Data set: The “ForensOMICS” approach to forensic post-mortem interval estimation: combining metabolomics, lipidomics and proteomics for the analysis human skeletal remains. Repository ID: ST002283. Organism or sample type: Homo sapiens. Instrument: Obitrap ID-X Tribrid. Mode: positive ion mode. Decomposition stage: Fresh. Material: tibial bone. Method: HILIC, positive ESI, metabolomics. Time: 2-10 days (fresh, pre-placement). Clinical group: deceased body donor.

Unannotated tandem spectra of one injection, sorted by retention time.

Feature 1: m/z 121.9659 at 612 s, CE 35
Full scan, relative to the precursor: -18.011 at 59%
59.043 : 838
60.990 : 801
95.049 : 714
101.029 : 743
110.005 : 1000

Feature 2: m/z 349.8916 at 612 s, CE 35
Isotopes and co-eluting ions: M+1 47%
63.932 : 245
90.976 : 1000
100.911 : 257
101.895 : 318
105.124 : 243
110.054 : 273
153.941 : 236
200.199 : 297
265.090 : 279

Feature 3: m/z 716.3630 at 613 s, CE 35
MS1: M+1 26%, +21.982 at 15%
94.017 : 87
132.923 : 85
159.130 : 100
227.088 : 101
263.107 : 345
320.127 : 109
354.271 : 78
389.345 : 83
417.183 : 1000
679.649 : 84
716.364 : 168

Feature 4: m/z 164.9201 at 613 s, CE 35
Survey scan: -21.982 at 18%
59.539 : 322
62.981 : 466
70.111 : 335
72.938 : 335
93.373 : 304
96.685 : 368
105.256 : 352
132.289 : 341
147.333 : 350
147.342 : 473
147.350 : 559
147.360 : 1000
147.369 : 529
147.378 : 406
147.404 : 329

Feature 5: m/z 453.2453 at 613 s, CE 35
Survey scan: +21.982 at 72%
70.065 : 1000
93.896 : 412
117.977 : 519
131.948 : 448
163.826 : 505
164.819 : 485
175.130 : 448
189.009 : 425
236.880 : 532
274.261 : 443

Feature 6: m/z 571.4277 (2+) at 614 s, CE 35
115.077 : 308
120.010 : 474
133.086 : 829
135.294 : 362
137.105 : 417
137.357 : 342
147.339 : 474
147.348 : 558
147.358 : 1000
147.368 : 707
147.377 : 698
147.385 : 379
173.459 : 974
184.555 : 389
361.865 : 463
380.831 : 464
439.190 : 496
449.128 : 458
645.971 : 476
646.360 : 488
678.005 : 583
709.634 : 633
1008.141 : 577

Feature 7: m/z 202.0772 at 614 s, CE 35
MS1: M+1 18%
53.095 : 27
64.282 : 31
64.617 : 30
66.326 : 39
67.736 : 34
72.486 : 34
75.506 : 30
78.720 : 29
86.398 : 33
102.091 : 55
110.360 : 30
173.459 : 182
202.077 : 1000

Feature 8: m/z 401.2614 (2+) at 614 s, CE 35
89.059 : 482
102.347 : 333
104.717 : 260
106.092 : 271
114.503 : 291
115.365 : 260
117.726 : 330
120.394 : 303
121.380 : 279
127.338 : 315
133.085 : 593
135.572 : 303
145.223 : 392
145.407 : 394
147.342 : 500
147.352 : 670
147.362 : 1000
147.382 : 515
151.809 : 354
154.056 : 373
172.032 : 418
173.457 : 586
173.464 : 868
175.519 : 518
213.654 : 441
223.505 : 479
259.578 : 460
262.373 : 413
309.657 : 475
310.884 : 424
312.365 : 485
412.445 : 602
453.602 : 670
528.405 : 489
542.377 : 539
786.005 : 542

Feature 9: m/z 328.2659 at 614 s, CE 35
64.097 : 156
75.026 : 366
79.101 : 144
89.060 : 196
93.036 : 398
98.984 : 1000
117.073 : 227
129.133 : 177
194.138 : 176
253.315 : 149
304.228 : 183

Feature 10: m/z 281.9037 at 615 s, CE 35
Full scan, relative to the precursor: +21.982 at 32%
57.083 : 445
83.051 : 443
86.121 : 396
90.976 : 1000
98.091 : 457
136.965 : 452
144.881 : 376

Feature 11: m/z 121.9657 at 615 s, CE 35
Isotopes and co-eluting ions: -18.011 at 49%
50.897 : 1000
62.956 : 884
70.004 : 753
93.057 : 980
93.857 : 930
94.065 : 900

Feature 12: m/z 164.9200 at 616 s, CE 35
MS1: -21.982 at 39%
57.905 : 615
60.038 : 800
84.104 : 633
125.018 : 697
164.920 : 1000

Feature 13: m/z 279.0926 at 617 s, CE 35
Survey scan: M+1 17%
60.191 : 231
60.194 : 267
65.328 : 220
73.158 : 223
76.731 : 220
89.555 : 216
100.464 : 218
105.622 : 252
156.299 : 240
173.455 : 408
173.465 : 1000
199.481 : 242
211.309 : 254
218.677 : 256
242.906 : 252
250.574 : 296

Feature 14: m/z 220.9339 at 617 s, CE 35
59.328 : 151
60.261 : 149
65.264 : 170
69.390 : 149
72.557 : 147
74.173 : 172
78.578 : 148
86.942 : 183
90.973 : 170
90.976 : 1000
106.773 : 157
118.218 : 150
173.461 : 874
205.349 : 164

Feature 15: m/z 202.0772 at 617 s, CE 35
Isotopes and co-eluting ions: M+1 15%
97.912 : 31
164.859 : 32
168.030 : 34
202.077 : 1000

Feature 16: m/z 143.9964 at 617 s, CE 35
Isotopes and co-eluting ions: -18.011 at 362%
116.971 : 1000
125.029 : 636
125.039 : 660
128.866 : 616

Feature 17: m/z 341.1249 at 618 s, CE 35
95.026 : 408
242.990 : 391
246.956 : 458
277.126 : 1000
301.119 : 391
341.124 : 521

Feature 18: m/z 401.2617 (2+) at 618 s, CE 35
89.059 : 143
90.669 : 59
94.252 : 68
97.725 : 64
98.485 : 64
98.973 : 70
100.430 : 73
103.745 : 75
113.871 : 88
115.226 : 87
116.522 : 75
117.714 : 83
120.918 : 81
121.576 : 89
122.115 : 84
131.451 : 113
133.085 : 109
138.788 : 106
142.574 : 116
143.646 : 116
173.460 : 1000
178.166 : 106
183.986 : 108
228.528 : 109
235.793 : 138
299.374 : 144
411.019 : 146

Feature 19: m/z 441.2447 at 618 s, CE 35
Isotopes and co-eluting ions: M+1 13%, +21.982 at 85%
70.065 : 539
129.102 : 209
226.153 : 174
240.035 : 147
253.959 : 143
256.870 : 161
263.972 : 170
311.801 : 173
339.668 : 154
404.383 : 157
441.245 : 1000

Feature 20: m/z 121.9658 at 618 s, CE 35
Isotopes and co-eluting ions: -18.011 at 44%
71.095 : 576
93.057 : 1000
100.976 : 526
105.069 : 622

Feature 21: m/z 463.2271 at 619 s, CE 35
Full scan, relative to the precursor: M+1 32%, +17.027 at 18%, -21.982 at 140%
69.325 : 88
76.449 : 64
113.599 : 77
120.667 : 74
135.654 : 70
136.803 : 67
173.456 : 145
173.465 : 297
179.871 : 86
239.533 : 79
282.887 : 91
463.227 : 1000

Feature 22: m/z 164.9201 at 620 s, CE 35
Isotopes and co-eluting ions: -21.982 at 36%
55.625 : 819
55.626 : 583
57.828 : 751
59.184 : 776
59.201 : 741
59.613 : 592
62.645 : 732
65.283 : 700
68.090 : 691
77.693 : 849
81.349 : 1000
116.812 : 615
123.716 : 673
134.860 : 667
135.111 : 684

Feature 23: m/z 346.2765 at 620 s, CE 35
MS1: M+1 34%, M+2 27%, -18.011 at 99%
70.932 : 326
75.026 : 963
93.036 : 1000
111.080 : 295
117.073 : 596
150.950 : 306
172.928 : 355
176.175 : 305
286.796 : 381
304.229 : 966

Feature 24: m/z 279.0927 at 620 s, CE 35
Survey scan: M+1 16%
57.897 : 298
84.934 : 260
136.967 : 267
194.089 : 1000

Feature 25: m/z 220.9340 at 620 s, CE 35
90.976 : 1000
116.114 : 157
139.111 : 164
159.966 : 176
166.038 : 168
168.205 : 170
175.846 : 164

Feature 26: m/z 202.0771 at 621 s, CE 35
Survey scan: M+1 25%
67.045 : 32
72.080 : 65
86.096 : 27
102.091 : 36
114.091 : 45
202.077 : 1000

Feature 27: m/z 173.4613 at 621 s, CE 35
51.957 : 286
57.782 : 261
70.648 : 307
117.720 : 269
129.184 : 312
136.500 : 341
151.289 : 261
159.059 : 246
173.459 : 1000

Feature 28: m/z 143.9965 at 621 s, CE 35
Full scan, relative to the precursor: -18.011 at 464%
51.041 : 843
66.067 : 1000
74.937 : 787
99.943 : 826
107.117 : 860
118.131 : 794

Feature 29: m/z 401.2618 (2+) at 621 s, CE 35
89.059 : 652
90.474 : 263
92.445 : 217
94.723 : 266
94.760 : 196
95.553 : 271
107.509 : 327
128.735 : 347
133.054 : 358
133.085 : 543
136.587 : 346
137.567 : 349
147.330 : 384
147.338 : 438
147.347 : 764
147.357 : 914
147.366 : 791
147.375 : 517
147.383 : 464
159.488 : 379
173.461 : 1000
193.811 : 424
215.990 : 416
287.328 : 558
385.206 : 482
429.423 : 562
630.625 : 570
739.727 : 615

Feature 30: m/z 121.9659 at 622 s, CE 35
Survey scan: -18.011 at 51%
92.019 : 718
94.065 : 1000
107.087 : 733
107.107 : 706

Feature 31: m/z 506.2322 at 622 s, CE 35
89.059 : 125
90.954 : 91
92.094 : 88
102.889 : 94
122.094 : 89
133.086 : 147
157.044 : 98
183.950 : 95
317.321 : 88
506.232 : 1000

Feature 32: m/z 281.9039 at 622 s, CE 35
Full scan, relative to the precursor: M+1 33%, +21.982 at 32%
87.044 : 785
90.976 : 1000
127.036 : 734
138.933 : 762
183.119 : 842
187.839 : 786
215.077 : 815

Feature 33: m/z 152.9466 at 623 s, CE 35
51.313 : 412
64.559 : 476
105.258 : 450
108.044 : 520
117.631 : 413
147.342 : 521
147.351 : 735
147.360 : 1000
147.370 : 676
147.380 : 519
147.398 : 415

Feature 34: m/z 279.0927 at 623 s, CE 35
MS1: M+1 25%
120.003 : 490
120.009 : 575
194.089 : 1000
225.029 : 526
269.323 : 484

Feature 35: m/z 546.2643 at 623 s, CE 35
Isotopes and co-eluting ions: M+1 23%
92.886 : 44
96.934 : 41
157.822 : 46
218.173 : 42
361.184 : 71
447.196 : 168
535.131 : 47
546.263 : 1000

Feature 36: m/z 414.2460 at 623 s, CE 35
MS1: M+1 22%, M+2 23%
70.065 : 289
130.086 : 125
236.916 : 93
269.160 : 216
271.153 : 144
295.245 : 103
349.074 : 86
397.218 : 94
414.246 : 1000

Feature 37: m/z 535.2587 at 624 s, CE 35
72.034 : 50
89.059 : 154
106.100 : 55
133.085 : 67
146.857 : 62
199.124 : 85
203.927 : 51
235.150 : 50
239.890 : 56
262.921 : 61
281.350 : 53
285.812 : 57
344.155 : 53
389.291 : 58
410.814 : 52
535.259 : 1000

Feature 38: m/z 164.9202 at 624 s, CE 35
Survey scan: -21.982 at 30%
62.981 : 1000
107.087 : 649
141.149 : 711
164.920 : 868

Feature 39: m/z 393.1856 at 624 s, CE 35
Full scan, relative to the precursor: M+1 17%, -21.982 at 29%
63.979 : 115
76.986 : 123
85.980 : 132
210.877 : 127
341.071 : 134
391.014 : 139
393.185 : 1000

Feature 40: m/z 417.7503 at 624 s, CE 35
97.878 : 870
118.131 : 925
193.996 : 1000
198.919 : 979
225.087 : 952
257.275 : 980
302.229 : 901
354.232 : 898
